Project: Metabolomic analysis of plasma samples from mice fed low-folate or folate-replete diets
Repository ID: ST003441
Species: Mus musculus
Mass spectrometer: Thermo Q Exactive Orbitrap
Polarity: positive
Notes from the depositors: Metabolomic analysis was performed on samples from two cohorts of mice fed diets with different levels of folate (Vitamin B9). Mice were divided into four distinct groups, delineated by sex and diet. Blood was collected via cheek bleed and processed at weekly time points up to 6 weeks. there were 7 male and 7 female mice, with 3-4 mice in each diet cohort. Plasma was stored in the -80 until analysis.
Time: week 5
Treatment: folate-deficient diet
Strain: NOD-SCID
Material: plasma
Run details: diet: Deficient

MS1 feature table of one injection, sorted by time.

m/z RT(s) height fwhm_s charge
87.175 217 2.1e5 10 -
384.221 217 1.8e5 144 -
89.729 217 1.4e5 19 -
775.392 217 1.3e5 26 -
198.113 217 1.3e5 51 -
836.744 217 1.2e5 41 -
87.287 217 1.1e5 14 -
331.002 217 1.1e5 39 -
285.084 217 9.7e4 18 -
377.145 218 3.5e5 24 -
212.105 218 3.2e5 12 -
904.466 218 2.6e5 35 1
245.150 218 2.0e5 46 -
120.044 218 1.9e5 23 -
209.129 218 1.6e5 35 -
109.032 218 1.6e5 13 -
84.620 218 1.5e5 12 -
141.066 219 1.2e5 31 -
166.123 219 1.0e5 25 -
92.082 219 8.9e4 12 -
135.096 220 3.2e5 27 -
113.071 220 2.8e5 19 -
240.102 220 2.7e5 21 -
151.061 220 2.7e5 24 -
804.404 220 1.5e5 11 -
92.732 220 1.1e5 25 -
144.102 220 9.1e4 6 -
167.107 220 9.0e4 16 -
204.123 221 5.6e5 30 1
400.244 221 3.6e5 193 -
113.035 221 2.0e5 19 -
420.332 221 1.2e5 50 -
338.342 221 1.2e5 11 -
119.086 221 1.1e5 33 -
121.040 222 6.4e5 16 -
151.062 222 4.1e5 15 -
84.620 222 1.6e5 24 -
371.315 222 1.0e5 53 -
283.104 222 9.7e4 13 -
185.027 222 9.5e4 17 -
205.118 224 3.6e5 18 -
434.334 224 1.4e5 62 -
319.166 224 1.2e5 38 -
233.151 224 1.2e5 24 -
215.103 224 9.7e4 40 -
154.044 224 9.3e4 25 -
200.165 224 9.2e4 21 -
124.039 225 7.6e5 8 -
118.123 225 5.4e5 19 -
212.177 225 1.7e5 79 -
690.617 225 1.3e5 76 -
616.176 225 1.2e5 57 -
195.123 225 1.0e5 51 -
229.155 226 5.9e5 34 1
84.508 226 3.3e5 12 -
453.239 226 3.1e5 61 -
312.130 226 1.6e5 19 -
135.061 226 1.5e5 24 -
902.814 226 1.4e5 65 -
212.016 226 1.2e5 5 -
297.160 226 1.1e5 8 -
183.102 226 1.0e5 69 -
206.118 226 9.4e4 7 -
150.113 227 9.0e5 20 -
98.071 227 7.5e5 5 -
101.071 227 2.3e5 15 -
87.175 227 2.0e5 11 -
87.063 227 1.8e5 14 -
84.056 227 1.6e5 15 -
90.177 227 1.2e5 33 -
122.060 227 1.1e5 15 -
888.570 227 1.0e5 27 -
124.039 228 1.0e6 13 -
219.174 228 1.1e5 70 -
128.954 228 1.1e5 12 -
180.088 228 1.0e5 24 -
92.639 228 9.2e4 25 -
271.075 230 5.3e5 21 -
405.199 230 1.4e5 35 -
165.102 230 9.4e4 19 -
84.284 232 1.1e6 5 -
872.768 232 1.9e5 118 -
209.102 232 1.7e5 31 -
87.063 232 1.6e5 8 -
241.093 232 1.5e5 16 -
841.067 232 1.3e5 9 -
138.066 232 1.3e5 67 -
92.083 232 1.2e5 11 -
175.090 232 1.1e5 67 -
136.087 232 1.0e5 25 -
175.148 232 8.9e4 13 -
110.071 233 3.0e5 6 -
188.165 233 1.8e5 30 -
621.815 233 1.7e5 24 -
840.399 233 1.4e5 14 -
126.091 233 1.1e5 60 -
272.078 233 9.5e4 8 -
155.082 233 8.9e4 24 -
212.081 234 1.7e5 38 -
89.729 234 1.3e5 11 -
